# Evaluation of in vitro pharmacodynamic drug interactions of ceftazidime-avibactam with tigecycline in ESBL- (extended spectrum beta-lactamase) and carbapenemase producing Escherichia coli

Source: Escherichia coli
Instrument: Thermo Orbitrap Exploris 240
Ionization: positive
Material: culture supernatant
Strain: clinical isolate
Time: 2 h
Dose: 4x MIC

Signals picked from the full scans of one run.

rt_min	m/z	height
6.63	629.347	6.1e5
6.63	356.158	5.9e5
6.63	653.361	5.7e5
6.65	247.111	1.0e6
6.65	516.302	6.8e5
6.66	275.207	2.8e6
6.66	401.155	1.4e6
6.66	338.168	1.3e6
6.66	661.375	1.3e6
6.66	313.133	1.2e6
6.66	523.276	8.7e5
6.66	396.153	7.7e5
6.68	76.094	3.1e6
6.68	359.145	1.5e6
6.68	245.149	1.2e6
6.68	354.142	1.0e6
6.68	476.224	9.0e5
6.68	380.179	8.1e5
6.68	403.140	7.2e5
6.68	405.224	6.5e5
6.69	318.202	5.2e6
6.69	300.203	5.1e6
6.69	123.103	4.7e6
6.69	429.271	1.9e6
6.69	156.077	1.5e6
6.69	475.222	1.3e6
6.69	383.240	1.2e6
6.69	73.078	9.6e5
6.69	535.227	8.8e5
6.69	401.124	8.0e5
6.69	245.124	7.0e5
6.69	316.197	5.9e5
6.71	198.124	4.8e6
6.71	116.067	3.7e6
6.71	118.083	3.0e6
6.71	118.070	6.2e5
6.71	516.187	5.9e5
6.72	344.145	5.3e6
6.72	553.334	2.2e6
6.72	178.086	1.6e6
6.72	600.334	8.8e5
6.72	683.371	7.5e5
6.74	305.113	1.5e6
6.74	312.166	1.1e6
6.74	366.127	9.1e5
6.74	483.169	6.3e5
6.75	484.287	3.5e6
6.75	459.208	3.0e6
6.75	181.097	1.4e6
6.79	519.253	1.7e6
6.79	431.250	1.2e6
6.79	350.170	9.0e5
6.80	292.165	4.8e6
6.80	260.160	3.8e6
6.80	200.114	2.0e6
6.80	440.214	1.2e6
6.80	171.113	1.1e6
6.80	376.190	1.1e6
6.80	375.224	1.0e6
6.82	461.260	5.5e6
6.82	401.155	9.8e5
6.82	516.219	9.4e5
6.82	131.081	7.3e5
6.82	249.127	5.9e5
6.83	274.176	5.7e6
6.83	228.145	3.8e6
6.83	330.202	3.3e6
6.83	199.144	9.6e5
6.83	142.086	7.7e5
6.83	568.308	6.3e5
6.85	413.203	6.8e5
6.85	144.102	6.5e5
6.86	286.212	5.3e6
6.86	223.108	1.5e6
6.86	570.324	1.0e6
6.86	417.234	9.4e5
6.86	381.153	9.2e5
6.86	68.049	8.8e5
6.86	257.186	7.3e5
6.86	528.266	6.8e5
6.88	318.144	7.4e6
6.88	702.402	5.2e6
6.88	116.054	3.4e6
6.88	572.328	3.1e6
6.88	365.179	2.1e6
6.88	645.417	1.7e6
6.88	72.080	1.5e6
6.88	412.190	1.4e6
6.88	677.349	1.3e6
6.88	228.419	1.1e6
6.88	514.171	1.0e6
6.88	623.339	8.6e5
6.88	724.383	8.6e5
6.88	592.354	7.4e5
6.89	117.067	5.7e6
6.89	213.160	5.6e6
6.89	741.399	4.7e6
6.89	116.088	4.6e6
6.89	398.168	4.5e6
6.89	475.276	3.6e6
6.89	116.077	3.1e6
6.89	185.165	2.5e6
6.89	143.118	2.4e6
6.89	228.417	1.6e6
6.89	517.297	1.3e6
6.89	746.428	1.3e6
6.89	182.081	1.2e6
6.89	361.209	1.2e6
6.89	247.129	1.2e6
6.89	399.108	8.7e5
6.89	675.391	6.7e5
6.89	493.265	6.1e5
6.89	574.344	5.9e5
6.89	638.340	5.9e5
6.91	74.078	1.2e6
6.91	71.062	9.6e5
6.91	148.060	7.2e5
6.91	157.097	6.0e5
6.92	717.401	6.9e6
6.92	458.192	3.6e6
6.92	70.066	2.5e6
6.92	700.386	1.9e6
6.92	739.384	1.8e6
6.92	70.057	7.6e5
6.94	715.386	4.7e6
6.94	380.179	4.2e6
6.94	271.129	2.0e6
6.94	70.066	1.8e6
6.94	555.313	8.0e5
6.94	359.194	7.7e5
6.94	400.255	7.2e5
6.94	84.081	6.1e5
6.96	744.413	1.5e6
6.96	399.235	1.0e6
6.96	396.153	1.0e6
6.96	570.312	9.8e5
6.96	515.282	9.6e5
6.96	412.219	6.6e5
6.97	346.197	3.5e6
6.97	240.134	2.3e6
6.97	503.270	1.0e6
6.97	70.067	9.1e5
6.97	68.049	6.2e5
6.97	383.248	5.8e5
6.99	366.177	2.4e6
6.99	195.087	2.3e6
6.99	442.197	1.3e6
7.00	71.068	3.6e6
7.00	275.124	2.5e6
7.00	451.218	1.3e6
7.02	507.244	1.4e6
7.02	513.237	8.9e5
7.02	469.204	6.9e5
7.03	237.087	7.0e6
7.03	116.055	1.2e6
7.03	167.089	1.2e6
7.05	495.244	2.6e6
7.05	400.219	2.1e6
7.05	177.102	6.8e5
7.06	187.108	3.3e6
7.06	281.160	3.1e6
7.06	409.205	1.6e6
7.06	217.118	1.4e6
7.06	491.253	8.7e5
7.06	116.053	7.8e5
7.06	229.143	6.4e5
7.06	242.186	6.3e5
7.06	146.060	6.2e5
7.08	378.169	4.6e6
7.08	267.134	1.7e6
7.08	509.260	1.3e6
7.08	246.145	1.3e6
7.08	599.339	1.3e6
7.08	374.192	7.7e5
7.09	317.182	6.9e5
7.09	443.261	6.6e5
7.09	256.165	6.5e5
7.11	382.197	4.9e6
7.11	477.237	1.1e6
7.11	212.139	6.0e5
7.13	496.287	2.1e6
7.13	302.182	1.1e6
7.13	566.292	1.0e6
7.13	417.180	8.0e5
7.13	339.166	7.7e5
7.13	310.176	7.1e5
7.13	459.256	6.3e5
7.14	358.161	2.3e6
7.14	104.053	2.2e6
7.14	230.092	1.2e6
7.14	173.092	1.0e6
7.14	470.261	9.8e5
7.14	334.197	6.6e5
7.16	399.235	5.7e6
7.16	371.229	1.4e6
7.16	489.255	9.9e5
7.17	120.081	2.4e6
7.17	120.065	1.6e6
7.17	463.216	1.0e6
7.17	356.145	9.5e5
